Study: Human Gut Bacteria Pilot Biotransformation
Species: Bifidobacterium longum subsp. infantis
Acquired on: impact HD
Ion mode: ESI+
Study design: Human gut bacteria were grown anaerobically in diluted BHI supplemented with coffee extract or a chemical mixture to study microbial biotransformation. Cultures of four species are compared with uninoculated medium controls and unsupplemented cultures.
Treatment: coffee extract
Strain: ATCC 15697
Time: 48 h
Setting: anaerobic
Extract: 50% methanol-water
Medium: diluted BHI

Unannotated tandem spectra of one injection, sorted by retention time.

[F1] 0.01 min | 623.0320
mass/charge: 289.924 291.919 331.936 333.935 351.945 353.940 393.960 413.967 415.960 455.981 457.977 475.987 477.984 540.002 541.006 558.015 623.033
intensity: 6 5 7 4 7 5 16 13 11 15 6 19 32 89 8 33 100

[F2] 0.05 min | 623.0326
mass/charge: 289.924 331.936 351.944 393.960 413.967 415.964 455.980 457.975 475.986 477.983 540.002 541.005 558.014 623.031
intensity: 4 8 5 16 8 9 15 5 16 27 76 9 26 100

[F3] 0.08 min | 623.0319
mass/charge: 331.939 351.946 353.943 393.960 413.968 415.964 455.981 457.973 475.987 477.983 540.003 541.006 558.016 559.019 623.031
intensity: 6 5 4 13 9 9 13 4 14 29 76 10 26 4 100

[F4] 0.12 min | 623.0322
mass/charge: 289.925 331.938 351.947 353.942 393.959 413.965 415.963 455.979 457.978 475.986 477.984 478.982 540.003 541.005 558.013 623.031
intensity: 4 6 6 4 12 10 10 14 4 15 27 4 76 8 25 100

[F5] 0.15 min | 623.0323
mass/charge: 289.925 331.939 351.945 393.960 413.967 415.963 455.980 457.976 475.987 477.983 540.003 541.006 558.015 559.015 623.033
intensity: 5 7 6 15 11 13 14 4 17 28 78 8 23 4 100

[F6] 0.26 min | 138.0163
mass/charge: 65.989 66.987 77.981 78.989 79.998 92.001 93.008 94.017 95.020 95.997 110.014 125.006 135.999 138.016
intensity: 4 4 8 12 8 62 21 77 8 10 16 12 5 100

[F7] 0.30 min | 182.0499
mass/charge: 91.005 92.009 95.001 96.004 103.009 104.999 107.004 108.035 109.021 117.014 118.023 119.007 120.010 123.002 124.007 136.036 137.040 147.007 165.022
intensity: 100 7 38 2 4 3 19 2 6 3 8 71 5 50 3 71 5 6 2

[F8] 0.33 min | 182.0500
mass/charge: 76.986 91.005 92.007 93.007 93.995 95.001 96.004 98.929 100.964 103.007 104.998 107.003 107.025 108.037 109.020 110.028 117.014 118.022 119.007 120.011 120.040 123.002 136.036 137.039 140.976 147.007 165.020 180.071
intensity: 3 100 6 3 4 62 7 3 3 5 3 22 3 4 7 3 5 10 79 10 3 55 79 5 3 10 4 4

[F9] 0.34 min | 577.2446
mass/charge: 72.026 129.060 133.021 145.061 171.043 187.077 189.056 199.044 201.095 215.075 217.056 218.060 226.057 227.041 228.044 229.096 244.069 245.070 262.082 263.087 270.123 288.137 316.133 317.139 344.131 417.189 445.186 577.245
intensity: 7 6 13 8 18 15 24 7 19 6 100 8 10 32 7 18 42 6 26 7 6 8 36 6 8 6 15 9

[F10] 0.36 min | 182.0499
mass/charge: 91.005 92.008 93.010 95.001 96.002 98.930 100.959 104.999 107.004 109.022 110.025 116.942 117.014 118.022 118.976 119.006 120.037 122.961 123.002 136.037 136.987 137.041 140.976 147.007 156.992 158.937 167.952 180.070
intensity: 100 9 5 31 5 10 5 4 20 4 5 5 4 8 4 53 4 4 44 66 4 7 8 9 4 4 6 4

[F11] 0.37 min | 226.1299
mass/charge: 70.010 84.031 86.046 95.011 98.929 101.903 110.027 112.029 123.025 125.029 126.034 129.061 130.047 147.077 153.030 153.102 154.038 155.042 164.071 167.049 169.064 181.101 209.100 210.104 211.114 224.072 224.099 226.131
intensity: 30 18 3 3 3 3 12 6 3 94 8 4 9 3 6 3 57 5 3 3 4 11 100 19 3 4 4 10

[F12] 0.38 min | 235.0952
mass/charge: 70.011 83.009 84.030 90.900 98.928 110.027 116.943 125.029 132.918 133.922 134.958 142.915 146.022 148.935 150.932 152.970 155.047 162.069 166.946 168.945 176.960 191.940 192.969 194.968 207.093 212.985 217.082 235.095
intensity: 11 15 8 17 90 100 42 6 64 7 23 25 43 19 69 18 45 18 9 10 9 7 6 17 6 8 6 47

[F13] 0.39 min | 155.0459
mass/charge: 63.943 70.010 70.887 70.905 71.013 72.883 78.969 82.014 83.020 84.989 90.899 98.015 98.929 99.044 100.897 108.914 109.009 110.017 113.917 127.046 132.918 133.919 142.918 150.933 153.031 155.047
intensity: 9 77 7 4 10 32 36 44 10 14 50 4 4 13 12 5 5 6 4 40 34 5 6 22 5 100

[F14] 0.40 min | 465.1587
mass/charge: 72.026 83.993 102.008 104.008 127.046 128.049 129.027 129.059 134.005 145.023 148.023 155.045 171.043 175.058 176.061 187.077 188.043 189.057 203.057 217.054 227.041 233.070 245.054 246.057 247.109 261.069 263.069 394.118
intensity: 6 15 7 9 100 6 6 5 39 4 12 7 15 79 7 15 6 16 23 31 22 15 81 7 7 6 6 5

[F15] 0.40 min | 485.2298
mass/charge: 70.011 86.010 127.046 129.059 145.010 145.060 155.046 156.043 171.044 173.096 187.078 201.096 203.076 208.082 209.064 242.127 244.106 245.107 260.103 299.154 339.152 357.165 358.169 372.117 445.237 446.238 483.247 485.229
intensity: 26 13 27 8 11 11 64 9 18 15 98 9 29 9 8 23 39 11 15 12 8 100 22 7 14 8 19 25

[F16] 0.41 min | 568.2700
mass/charge: 70.011 86.010 127.046 128.050 129.030 147.041 155.045 156.050 167.048 171.048 244.105 245.109 250.097 268.111 269.116 297.136 301.132 325.131 379.146 414.190 415.193 422.197 494.191 511.247 512.247 550.265 565.229 568.270
intensity: 9 6 89 12 6 11 71 7 8 9 100 16 10 15 6 7 15 12 10 40 14 11 6 30 14 9 9 57

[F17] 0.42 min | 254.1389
mass/charge: 70.011 98.013 98.929 116.942 122.055 125.030 132.918 150.932 154.037 167.084 168.088 194.100 195.083 196.086 254.139
intensity: 3 10 5 4 2 21 5 7 3 29 3 5 100 11 8

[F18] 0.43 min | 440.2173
mass/charge: 70.010 112.043 113.027 115.043 116.028 120.038 127.047 136.036 140.045 145.059 155.045 158.057 175.088 176.089 212.113 213.097 237.109 255.123 256.126 266.090 269.103 272.154 294.139 312.150 380.181 398.194 423.187 440.216
intensity: 11 6 3 3 6 3 4 8 6 6 5 13 11 3 10 4 4 35 4 4 3 3 3 4 3 3 8 100

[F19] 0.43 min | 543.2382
mass/charge: 70.009 84.030 127.046 129.061 155.046 156.049 171.042 187.077 188.081 203.075 217.092 222.100 240.108 244.106 245.092 268.106 302.117 311.153 325.135 341.173 355.079 357.164 358.167 387.178 394.194 414.195 484.241 541.257
intensity: 10 10 36 19 63 8 19 100 7 8 11 8 11 48 35 8 21 7 6 6 6 62 12 9 6 6 8 29

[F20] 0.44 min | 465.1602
mass/charge: 102.010 104.006 127.047 129.023 129.061 130.009 134.005 145.059 148.023 155.048 171.046 175.058 176.060 187.074 188.044 189.056 199.043 201.094 203.057 217.056 218.059 219.024 227.041 228.042 233.069 234.075 245.054 261.076
intensity: 9 9 100 9 11 10 26 7 25 11 12 58 8 22 11 22 12 11 19 26 6 8 32 8 7 7 50 7

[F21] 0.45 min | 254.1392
mass/charge: 70.011 98.013 98.928 110.026 116.942 122.054 125.029 132.918 142.916 150.933 154.037 167.084 168.086 194.100 195.083 196.087 254.140
intensity: 5 12 5 3 2 5 23 7 3 8 2 32 3 4 100 9 9

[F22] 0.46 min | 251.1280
mass/charge: 70.010 82.001 83.008 95.011 98.013 98.927 110.027 111.031 116.944 120.041 125.029 132.918 148.936 149.922 150.936 154.040 166.027 166.950 167.085 178.102 192.933 194.098 195.084 196.085 210.942 223.133 234.098 251.129
intensity: 3 4 7 3 8 5 75 3 3 4 20 5 4 3 4 4 6 3 28 16 3 7 100 3 5 6 5 17

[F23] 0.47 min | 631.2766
mass/charge: 120.039 127.046 129.059 130.008 156.033 166.020 166.048 171.040 199.079 203.073 209.068 240.110 245.069 254.142 263.085 264.085 265.079 302.115 341.166 351.151 369.164 374.127 438.225 444.202 466.226 567.273 568.271 631.276
intensity: 3 3 6 5 3 29 4 3 24 5 5 15 5 4 100 15 7 3 4 5 9 5 4 3 5 5 6 36

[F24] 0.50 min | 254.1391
mass/charge: 70.011 98.013 98.928 110.027 116.943 122.054 125.029 130.923 132.919 134.956 142.914 148.935 149.931 150.933 152.072 152.974 155.942 167.084 169.100 173.926 173.951 191.941 192.934 195.083 196.088 197.099 210.944 254.138
intensity: 12 13 15 4 9 4 21 4 24 4 4 7 3 28 3 3 5 29 7 3 4 4 5 100 6 10 4 13

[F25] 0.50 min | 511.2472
mass/charge: 70.011 86.009 120.038 127.045 128.050 143.045 155.046 156.047 171.043 187.077 188.077 189.055 211.079 228.073 244.107 250.097 251.102 268.109 325.138 326.142 357.163 358.165 359.166 422.191 454.223 455.225 493.242 511.249
intensity: 21 3 3 97 9 3 100 4 10 60 6 2 4 3 14 9 4 23 23 4 38 6 3 6 25 6 6 35

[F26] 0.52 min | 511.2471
mass/charge: 70.011 84.979 127.046 128.049 129.062 143.043 155.046 156.048 167.049 171.044 187.077 188.082 211.081 228.074 244.107 250.097 268.109 297.136 325.134 326.140 357.164 358.165 367.133 445.236 454.223 455.225 493.234 511.248
intensity: 15 3 100 11 7 5 70 7 3 5 50 4 3 4 16 10 19 3 20 7 43 8 3 3 24 7 8 36

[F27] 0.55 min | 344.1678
mass/charge: 70.011 72.027 83.992 84.030 86.046 102.008 104.945 104.988 112.046 116.028 129.064 130.010 141.063 156.066 159.043 163.041 175.084 181.065 182.066 201.095 209.068 215.092 222.022 227.077 228.080 229.092 241.103 275.085
intensity: 26 20 21 17 13 58 6 25 6 100 20 6 7 6 6 13 6 38 7 59 6 6 8 55 13 26 6 6

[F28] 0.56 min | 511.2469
mass/charge: 70.010 86.011 127.045 128.051 129.062 143.044 153.073 155.045 156.048 157.063 166.050 171.043 187.078 242.126 244.107 250.100 268.107 286.118 297.137 309.135 325.139 326.142 355.099 357.165 358.179 454.223 498.259 511.249
intensity: 19 6 100 4 7 5 4 66 5 4 5 7 38 4 8 11 12 5 8 5 13 4 5 29 4 22 5 33

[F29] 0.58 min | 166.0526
mass/charge: 79.002 91.005 92.010 93.022 103.008 104.013 104.999 107.005 120.038 121.043
intensity: 3 6 3 11 73 6 5 2 100 8

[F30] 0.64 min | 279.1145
mass/charge: 70.010 91.005 98.928 116.027 116.943 118.022 119.007 134.957 136.036 137.039 152.973 176.976
intensity: 7 15 20 21 13 2 20 8 100 7 2 3

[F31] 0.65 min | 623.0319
mass/charge: 331.937 351.945 393.959 413.968 415.963 455.981 457.976 475.989 477.983 478.983 540.003 541.003 558.014 623.032
intensity: 8 6 14 10 13 15 5 15 30 4 80 8 29 100

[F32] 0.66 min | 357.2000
mass/charge: 70.011 71.014 83.994 86.008 86.046 98.927 101.022 116.027 129.062 130.010 135.006 136.036 143.079 144.991 147.040 163.004 163.041 164.008 183.118 189.056 211.117 227.076 244.106 245.108 246.160 292.972 303.042 357.199
intensity: 25 3 5 5 15 4 3 3 15 26 11 10 6 4 59 27 3 5 6 20 4 14 100 12 3 4 5 6

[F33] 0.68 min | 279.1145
mass/charge: 70.011 84.030 91.006 98.928 107.003 116.027 116.943 118.023 119.006 120.037 134.957 136.037 137.040 152.971 158.962 176.957 176.974 194.987 212.984
intensity: 7 2 20 50 3 24 23 3 21 3 14 100 10 6 3 2 6 4 3

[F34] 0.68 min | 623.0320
mass/charge: 331.938 351.946 393.960 413.967 415.961 455.980 475.986 477.984 540.002 541.010 558.013 623.032
intensity: 9 6 12 11 9 14 17 27 79 7 28 100

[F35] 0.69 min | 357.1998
mass/charge: 70.010 83.994 86.007 86.046 98.930 101.023 116.028 116.991 129.063 130.009 135.005 136.035 144.990 147.039 148.044 155.120 163.005 163.038 183.117 189.056 211.118 223.077 227.080 244.106 245.109 274.954 292.971 357.201
intensity: 20 3 3 11 5 3 5 5 5 27 12 5 5 66 5 3 41 3 5 11 8 3 13 100 12 3 7 3

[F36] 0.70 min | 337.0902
mass/charge: 70.010 83.993 84.030 86.046 98.929 102.007 112.043 116.942 130.009 148.024 154.051 157.074 181.065 197.101 197.944 199.078 215.958 226.091 227.077 241.056 241.105 242.110 258.135 259.138 269.102 286.132 287.137 337.092
intensity: 22 56 11 21 19 21 26 9 40 29 10 28 20 9 17 22 9 10 22 13 75 10 65 16 10 100 19 12

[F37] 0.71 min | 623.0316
mass/charge: 289.924 291.920 331.939 351.947 353.943 393.960 413.966 415.963 455.980 457.975 475.988 477.983 478.985 540.002 541.006 558.014 559.020 623.032
intensity: 5 4 9 8 4 15 11 10 15 5 19 35 4 89 10 34 4 100

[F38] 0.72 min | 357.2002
mass/charge: 70.010 72.027 83.995 86.010 86.045 98.014 101.023 110.029 115.045 130.011 143.043 144.991 145.041 147.039 163.004 164.007 178.043 183.119 184.117 189.056 194.972 211.117 227.078 244.106 245.109 252.948 274.957 292.969
intensity: 17 3 3 2 12 2 4 4 2 26 3 5 2 70 17 5 4 6 3 6 3 11 19 100 8 4 3 8

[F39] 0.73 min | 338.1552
mass/charge: 70.010 83.994 86.044 102.008 110.029 112.043 130.009 148.024 157.072 167.048 181.064 189.055 197.947 199.080 215.958 227.078 241.057 241.105 242.063 258.134 259.069 269.103 274.956 285.148 286.131 287.133 292.966 293.971
intensity: 17 65 8 53 9 27 63 60 21 10 10 10 11 12 12 27 16 38 9 97 19 21 9 11 100 11 22 10

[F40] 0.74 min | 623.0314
mass/charge: 287.929 331.939 351.946 353.943 393.961 413.968 415.964 455.982 475.986 477.983 540.002 541.003 558.014 623.032
intensity: 4 8 6 5 15 10 10 12 17 32 78 9 27 100

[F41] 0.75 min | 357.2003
mass/charge: 70.010 83.997 86.046 98.012 98.928 116.944 129.058 130.010 134.957 136.034 144.993 147.039 148.044 163.006 163.042 183.116 189.058 195.064 224.051 227.078 234.936 244.106 245.111 252.947 254.926 256.941 292.967 357.197
intensity: 22 7 12 5 4 6 5 20 5 5 5 72 8 25 4 6 13 4 9 22 5 100 7 6 4 4 7 7

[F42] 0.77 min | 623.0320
mass/charge: 331.938 351.945 353.944 393.960 413.966 415.963 455.981 457.974 475.986 477.983 540.002 541.005 558.013 623.032
intensity: 9 7 5 16 12 10 16 5 16 33 79 9 27 100

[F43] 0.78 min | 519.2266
mass/charge: 83.994 86.047 102.008 129.026 130.010 141.028 148.023 149.031 167.048 170.085 195.046 197.100 198.101 213.058 215.112 216.117 225.098 241.059 242.058 243.111 244.119 259.071 260.071 277.085 302.114 326.154 372.161 390.180
intensity: 19 14 32 11 20 5 29 5 5 6 14 52 6 11 97 20 22 58 5 47 6 100 11 18 5 5 6 6

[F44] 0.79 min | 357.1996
mass/charge: 70.011 83.992 86.046 98.928 116.989 123.003 130.009 135.006 136.006 136.037 142.931 144.990 147.040 148.040 163.004 164.012 165.022 178.039 189.055 211.117 227.084 228.085 244.107 245.107 252.949 274.954 292.968 317.065
intensity: 8 4 7 8 5 8 34 7 5 4 4 11 57 4 54 4 4 6 5 15 8 4 100 10 9 7 11 4

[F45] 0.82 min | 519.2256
mass/charge: 83.993 86.047 102.009 110.026 130.009 141.029 148.021 163.006 195.050 197.099 213.056 215.112 216.109 225.096 241.060 242.062 243.113 244.111 259.071 260.078 277.084 303.114 372.171 405.066
intensity: 7 17 14 5 18 8 27 8 6 22 8 100 10 15 19 7 14 7 51 5 13 5 7 5

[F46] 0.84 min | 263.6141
mass/charge: 83.008 83.994 86.046 98.928 102.008 110.027 111.030 141.028 143.080 156.042 162.985 166.026 181.077 209.075 223.128 227.089 228.092 234.099 245.118 251.127
intensity: 2 25 8 4 3 100 7 4 13 5 2 6 3 7 3 31 4 3 3 3

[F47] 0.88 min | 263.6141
mass/charge: 83.994 86.046 98.929 102.923 110.027 111.028 116.943 129.061 136.046 138.951 141.032 143.080 144.968 156.041 162.984 163.006 166.028 169.027 178.102 180.995 181.075 182.978 196.986 209.076 223.129 227.089 234.099 251.126
intensity: 26 15 9 3 100 4 3 3 3 3 3 8 3 3 6 4 8 3 3 4 4 3 3 4 4 35 3 6

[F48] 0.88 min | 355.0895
mass/charge: 86.047 88.989 98.927 107.006 116.944 129.062 130.008 135.004 144.991 147.039 163.005 164.008 165.010 195.065 244.108 252.948 292.965
intensity: 4 3 2 2 2 3 2 13 17 4 100 8 3 2 9 3 2

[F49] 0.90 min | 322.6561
mass/charge: 84.029 86.010 86.046 87.015 98.929 102.010 112.041 115.043 116.028 120.040 123.997 130.056 141.024 143.044 143.080 144.084 154.025 158.057 159.042 171.043 175.087 182.966 187.040 238.098 269.107 287.117 300.103 304.144
intensity: 9 63 73 6 6 7 5 13 19 8 12 12 9 26 100 11 7 24 27 27 57 7 21 8 15 10 13 11

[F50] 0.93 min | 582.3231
mass/charge: 83.993 84.030 129.026 129.062 130.065 169.100 195.081 212.075 215.112 216.116 226.132 239.125 240.071 240.111 254.125 325.205 333.143 343.222 344.224 351.154 368.177 369.186 465.241 564.313 565.300 582.322
intensity: 2 9 8 100 11 2 3 5 53 7 3 2 5 18 3 2 3 14 2 12 7 3 7 2 4 63

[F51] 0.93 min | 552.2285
mass/charge: 70.011 119.004 136.037 137.042 159.040 163.005 187.040 195.065 203.074 204.076 337.090 350.128 366.153
intensity: 4 3 73 4 11 4 4 3 100 13 4 3 7
